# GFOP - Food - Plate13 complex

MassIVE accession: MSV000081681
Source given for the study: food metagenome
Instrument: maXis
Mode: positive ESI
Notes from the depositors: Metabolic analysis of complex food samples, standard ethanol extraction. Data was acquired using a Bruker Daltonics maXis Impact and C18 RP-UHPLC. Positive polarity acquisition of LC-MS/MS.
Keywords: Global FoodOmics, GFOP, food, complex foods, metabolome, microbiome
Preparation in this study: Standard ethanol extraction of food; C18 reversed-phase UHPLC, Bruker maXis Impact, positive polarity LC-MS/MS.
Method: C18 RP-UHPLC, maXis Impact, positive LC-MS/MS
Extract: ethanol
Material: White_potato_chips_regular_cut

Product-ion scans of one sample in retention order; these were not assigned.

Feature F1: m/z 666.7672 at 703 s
[132.9854, 5]; [186.1263, 5]; [467.3105, 6]; [496.3291, 10]; [510.5550, 6];
[651.4340, 6]; [651.7759, 9]; [666.7693, 100]

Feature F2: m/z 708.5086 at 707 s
[439.2047, 9]; [495.2663, 62]; [496.2670, 18]; [551.3290, 82]; [552.3334, 37];
[607.3894, 94]; [608.3942, 43]; [609.3979, 9]; [663.4565, 100]; [664.4556, 44]

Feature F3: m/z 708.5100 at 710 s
[439.2043, 18]; [495.2651, 67]; [496.2637, 24]; [551.3272, 97]; [552.3358, 34];
[607.3929, 100]; [608.3962, 50]; [609.4017, 14]; [663.4561, 83]; [664.4534, 41]

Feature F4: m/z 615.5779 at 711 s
[615.4752, 3]; [615.5800, 100]

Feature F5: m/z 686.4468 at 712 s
[341.1942, 3]; [385.2398, 3]; [452.2842, 3]; [568.8680, 3]; [591.3803, 3];
[671.1091, 3]; [671.4514, 5]; [683.4398, 3]; [686.4432, 100]

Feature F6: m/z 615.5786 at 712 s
[353.3510, 4]; [615.5792, 100]

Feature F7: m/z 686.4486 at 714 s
[423.2639, 4]; [452.2851, 3]; [452.7869, 3]; [475.2840, 7]; [510.3240, 5];
[670.7774, 4]; [671.1197, 8]; [686.4473, 100]

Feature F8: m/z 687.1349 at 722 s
[389.2504, 4]; [409.2777, 4]; [467.3253, 5]; [685.3881, 7]; [685.4371, 31];
[687.1355, 100]

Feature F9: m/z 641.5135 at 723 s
[640.4315, 5]; [640.9120, 6]; [641.4210, 7]; [641.5097, 100]
